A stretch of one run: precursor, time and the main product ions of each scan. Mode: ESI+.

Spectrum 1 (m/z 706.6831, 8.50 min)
# strong [above 50% of base peak]
706.6824
# medium [15-50%]
59.0628
# weak [below 15%]
184.0738, 264.2677, 612.6064, 630.6188, 648.6297

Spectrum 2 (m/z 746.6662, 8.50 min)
# strong [above 50% of base peak]
184.0732, 430.3345, 605.5474, 746.6578
# medium [15-50%]
100.1125, 552.6055
# weak [below 15%]
83.0860, 215.1802, 308.2954, 313.2722, 323.2265, 345.2078, 346.2173, 369.3521, 402.2489, 434.3360, 434.3501, 448.3439, 490.3591, 551.6008, 630.3974, 638.5566, 645.5292, 645.5599, 661.5000, 686.5071, 686.6201, 728.5541, 728.6688, 744.1854

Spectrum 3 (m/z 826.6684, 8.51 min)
# strong [above 50% of base peak]
826.6632
# medium [15-50%]
685.6127, 808.7067
# weak [below 15%]
184.0732, 278.2852, 397.3659, 467.3719, 493.3905, 577.5144, 628.6418, 646.6487, 791.6844, 815.6860

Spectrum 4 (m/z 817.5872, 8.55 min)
# strong [above 50% of base peak]
184.0738, 195.0364
# medium [15-50%]
185.0769
# weak [below 15%]
116.9684, 186.0779, 196.0399, 676.6306, 799.7003, 817.5794

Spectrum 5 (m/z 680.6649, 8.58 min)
# strong [above 50% of base peak]
409.3321, 680.6628
# medium [15-50%]
59.0629, 381.3010, 575.5056, 663.4543
# weak [below 15%]
265.2554, 339.2918, 341.3034, 342.3088, 356.3270, 357.3303, 378.3104, 379.3145, 383.3166, 407.3158, 495.2685, 547.4738, 551.3321, 593.5993, 604.6019, 607.3980, 631.5682, 645.5732, 662.6453, 663.5803

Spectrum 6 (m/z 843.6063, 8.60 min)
# strong [above 50% of base peak]
195.0367
# medium [15-50%]
184.0740
# weak [below 15%]
116.9686, 196.0402

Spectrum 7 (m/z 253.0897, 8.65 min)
# strong [above 50% of base peak]
116.9683, 195.0362
# medium [15-50%]
59.0629
# weak [below 15%]
134.9781, 253.0885

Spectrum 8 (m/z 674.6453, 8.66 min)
# strong [above 50% of base peak]
656.6331, 674.6375
# medium [15-50%]
262.2526
# weak [below 15%]
280.2658, 290.2856, 638.6252

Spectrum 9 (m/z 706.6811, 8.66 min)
# strong [above 50% of base peak]
706.6812
# medium [15-50%]
59.0629
# weak [below 15%]
184.0734, 262.2531, 265.2596, 381.2977, 407.3136, 409.3303, 435.3460, 519.4420, 573.4865, 601.5181, 606.6185, 607.6215, 630.6168, 647.5398, 648.6370, 689.5725, 689.5956, 704.4195

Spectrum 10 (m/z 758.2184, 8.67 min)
# strong [above 50% of base peak]
758.2220
# medium [15-50%]
281.0500, 503.1126
# weak [below 15%]
147.0655, 184.0731, 207.0339, 221.0850, 267.0003, 295.1031, 299.0545, 326.9616, 341.0168, 355.0669, 369.1278, 415.0334, 429.0874, 552.5056, 563.0586, 755.8099

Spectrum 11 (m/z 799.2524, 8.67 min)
# strong [above 50% of base peak]
217.0181, 411.0471
# medium [15-50%]
605.0709
# weak [below 15%]
393.0367, 799.2519

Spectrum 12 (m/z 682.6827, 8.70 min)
# strong [above 50% of base peak]
682.6796
# medium [15-50%]
647.5916
# weak [below 15%]
59.0621, 250.2565, 264.2675, 265.2831, 278.2867, 282.2830, 311.3127, 328.2973, 340.2933, 357.3296, 369.3525, 382.3394, 394.3368, 395.3454, 409.3426, 497.2675, 552.3318, 553.3356, 595.6105, 601.6237, 606.6138, 609.3868, 609.4147, 618.6101, 619.5965, 619.6224, 621.6450, 624.6372, 637.6301, 637.6641, 665.4372, 665.4676, 665.5970, 680.4933

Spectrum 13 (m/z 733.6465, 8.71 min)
# strong [above 50% of base peak]
184.0736, 733.6451
# medium [15-50%]
59.0632
# weak [below 15%]
185.0788, 539.5421, 546.4517, 592.5430, 633.6334, 634.6572, 648.6178, 698.6038, 716.6121

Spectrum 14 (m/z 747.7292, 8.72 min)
# strong [above 50% of base peak]
630.6191
# medium [15-50%]
262.2552, 648.6297, 747.7340
# weak [below 15%]
59.0626, 184.0742, 280.2634, 600.6169, 606.5541, 612.6113

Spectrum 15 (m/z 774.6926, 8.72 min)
# strong [above 50% of base peak]
184.0741, 774.6945
# medium [15-50%]
100.1130
# weak [below 15%]
195.0365, 633.5814, 633.6198, 656.6359, 657.6378, 658.5880, 675.6429, 689.6309, 689.6668, 714.5392

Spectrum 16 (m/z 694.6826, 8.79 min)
# strong [above 50% of base peak]
694.6800
# medium [15-50%]
59.0626, 395.3155, 579.5354
# weak [below 15%]
341.3049, 342.3105, 343.3091, 392.3242, 393.3251, 397.3310, 409.3329, 421.3327, 423.3481, 575.5056, 589.5233, 595.6098, 603.5385, 618.6194, 636.6359, 659.5880, 676.6489, 677.5812, 677.6080, 692.4965

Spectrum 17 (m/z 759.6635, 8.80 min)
# strong [above 50% of base peak]
184.0731, 759.6624
# medium [15-50%]
195.0361, 237.0805, 238.0886, 371.0521, 523.6055
# weak [below 15%]
59.0633, 116.9691, 125.0012, 185.0759, 185.0911, 522.5851, 523.6374, 565.5818, 566.0718, 757.1791

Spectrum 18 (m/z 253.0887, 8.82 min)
# strong [above 50% of base peak]
116.9683, 195.0363
# medium [15-50%]
59.0628
# weak [below 15%]
114.9521, 134.9780, 253.0897

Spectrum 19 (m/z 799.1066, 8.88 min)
# strong [above 50% of base peak]
217.0176, 411.0474
# medium [15-50%]
605.0753, 799.1102
# weak [below 15%]
393.0355, 509.4594, 587.0596

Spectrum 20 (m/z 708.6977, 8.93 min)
# strong [above 50% of base peak]
708.6936
# medium [15-50%]
59.0630, 409.3320, 603.5350
# weak [below 15%]
264.2701, 265.2527, 437.3626, 463.3797, 465.3925, 491.4092, 493.4292, 521.4561, 575.5074, 632.6323, 650.6490, 691.5908, 706.4198

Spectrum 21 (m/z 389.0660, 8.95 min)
# strong [above 50% of base peak]
195.0358
# medium [15-50%]
116.9676, 371.0550
# weak [below 15%]
134.9777, 389.0642

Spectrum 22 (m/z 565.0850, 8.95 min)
# strong [above 50% of base peak]
371.0544
# medium [15-50%]
195.0351
# weak [below 15%]
116.9679, 310.9978, 329.0075, 353.0439, 565.0834

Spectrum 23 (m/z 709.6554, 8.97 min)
# strong [above 50% of base peak]
59.0626, 409.3303, 410.3343, 604.5369
# medium [15-50%]
633.6400
# weak [below 15%]
60.0651, 264.2687, 265.2647, 266.2591, 411.3438, 437.3581, 438.3694, 466.4005, 494.4279, 521.4681, 522.4633, 576.5032, 603.5316, 610.6402, 615.6233, 632.6426, 651.6436, 692.5847, 707.4395

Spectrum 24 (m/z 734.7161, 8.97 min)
# strong [above 50% of base peak]
184.0719, 734.7122
# medium [15-50%]
463.3792, 491.4118, 519.4387, 547.4686, 635.6510
# weak [below 15%]
59.0630, 185.0743, 268.3035, 269.3080, 435.3445, 437.3612, 465.3993, 545.4495, 575.4927, 601.5197, 609.2433, 617.6260, 617.6533, 634.6481, 640.6473, 676.6452, 699.6080, 717.6077

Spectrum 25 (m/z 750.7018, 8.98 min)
# strong [above 50% of base peak]
633.6360
# medium [15-50%]
264.2687, 632.6322, 651.6454
# weak [below 15%]
100.1115, 265.2717, 615.6255, 650.6422

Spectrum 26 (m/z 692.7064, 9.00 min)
# strong [above 50% of base peak]
692.6998
# weak [below 15%]
59.0625, 184.0690, 309.3222, 310.3105, 327.3390, 339.2768, 363.2785, 369.3336, 369.3568, 393.3363, 425.3926, 517.4551, 577.5150, 593.6017, 634.6555, 657.5592, 657.5930, 674.6364, 674.6523, 674.6788, 675.5854

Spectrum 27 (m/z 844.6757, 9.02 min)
# strong [above 50% of base peak]
195.0368
# medium [15-50%]
184.0741
# weak [below 15%]
116.9689, 185.0756, 632.6364

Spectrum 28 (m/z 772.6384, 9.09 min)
# strong [above 50% of base peak]
578.6233
# medium [15-50%]
631.5621, 754.7051
# weak [below 15%]
184.0744, 262.2541, 472.4489, 500.4836, 687.5875, 687.6431

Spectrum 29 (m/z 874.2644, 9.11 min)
# strong [above 50% of base peak]
874.2673
# medium [15-50%]
575.4752, 603.4973, 839.7132
# weak [below 15%]
59.0636, 184.0739, 185.0770, 195.0368, 289.2540, 339.2943, 549.4926, 561.4910, 562.4888, 563.5171, 573.4859, 574.4736, 575.5085, 576.5038, 577.4872, 577.5122, 577.5370, 585.4757, 587.4935, 589.4848, 590.5055, 599.5061, 601.5166, 603.5356, 605.4933, 628.5259, 689.6309, 749.4468, 807.4777, 816.6751, 838.7125, 857.6853

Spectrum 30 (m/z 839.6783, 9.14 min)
# strong [above 50% of base peak]
549.4874, 550.4924
# medium [15-50%]
548.4744, 804.7164, 822.7253
# weak [below 15%]
521.4551, 522.4590, 523.4713, 524.4765, 547.4754, 551.5021, 552.5070, 575.5042, 576.5087, 577.5165, 578.5237

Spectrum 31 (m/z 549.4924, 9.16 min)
# strong [above 50% of base peak]
355.4138, 549.4872
# weak [below 15%]
195.0378, 354.4112

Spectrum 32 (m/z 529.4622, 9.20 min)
# strong [above 50% of base peak]
529.4623
# weak [below 15%]
59.0597, 149.0575, 159.1139, 161.0960, 163.1096, 165.0685, 179.1040, 183.1134, 195.0359, 203.1076, 203.1208, 217.0144, 217.1541, 219.1768, 221.1180, 235.1726, 259.1665, 335.1222, 335.2125, 335.2331, 417.3371, 469.0553, 473.4130, 487.4488

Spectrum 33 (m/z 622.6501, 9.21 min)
# strong [above 50% of base peak]
622.6511
# medium [15-50%]
604.6362
# weak [below 15%]
59.0622, 195.0379, 254.2852, 264.2813, 268.2992, 272.2939, 354.3761, 368.3854, 371.0562, 429.1160, 452.5275, 523.5581, 528.5709, 564.6074, 613.8826

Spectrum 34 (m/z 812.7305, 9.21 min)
# strong [above 50% of base peak]
184.0725, 523.4717
# medium [15-50%]
521.4551, 549.4881, 551.5024
# weak [below 15%]
285.2465, 313.2741, 524.4833, 525.4766, 537.4822, 538.4554, 539.4600, 552.5055, 553.4396, 553.5058, 566.4890, 567.4885, 627.5349, 753.5512, 777.6956, 795.6714, 795.7136

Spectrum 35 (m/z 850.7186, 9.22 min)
# strong [above 50% of base peak]
575.5040, 577.5063, 579.4798
# medium [15-50%]
535.4733, 549.4893, 551.4299, 551.4639, 561.4860, 563.5032, 591.5013, 603.5328, 605.5164, 815.7131, 833.7153
# weak [below 15%]
311.2605, 313.2755, 339.2867, 521.4576, 533.4585, 537.4821, 547.4717, 551.4980, 553.4493, 559.4650, 565.5035, 573.4879, 576.5037, 578.4894, 589.5198, 680.6196, 797.7167

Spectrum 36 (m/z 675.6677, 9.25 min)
# strong [above 50% of base peak]
640.6248
# medium [15-50%]
360.3514
# weak [below 15%]
638.5782, 641.6921, 642.0718, 642.2861, 642.4832, 642.6715, 658.6390, 675.6635

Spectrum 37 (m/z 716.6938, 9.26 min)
# strong [above 50% of base peak]
716.6926
# medium [15-50%]
59.0628
# weak [below 15%]
522.6016, 575.5068, 699.6139

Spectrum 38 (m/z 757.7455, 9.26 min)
# strong [above 50% of base peak]
757.7442
# medium [15-50%]
100.1129
# weak [below 15%]
83.0870, 337.2403, 338.2446, 697.5917

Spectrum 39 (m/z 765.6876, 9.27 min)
# strong [above 50% of base peak]
680.6165, 765.6854
# weak [below 15%]
59.0636, 493.4084, 580.5355, 660.6666, 666.6821, 683.6259, 703.6046, 748.7090, 748.7334

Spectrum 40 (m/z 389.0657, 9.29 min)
# strong [above 50% of base peak]
195.0362
# medium [15-50%]
116.9681, 371.0547
# weak [below 15%]
134.9785, 389.0643

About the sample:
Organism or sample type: Homo sapiens
This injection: strain: Huh-7; material: cultured liver cells; method: positive mode QTOF
Project: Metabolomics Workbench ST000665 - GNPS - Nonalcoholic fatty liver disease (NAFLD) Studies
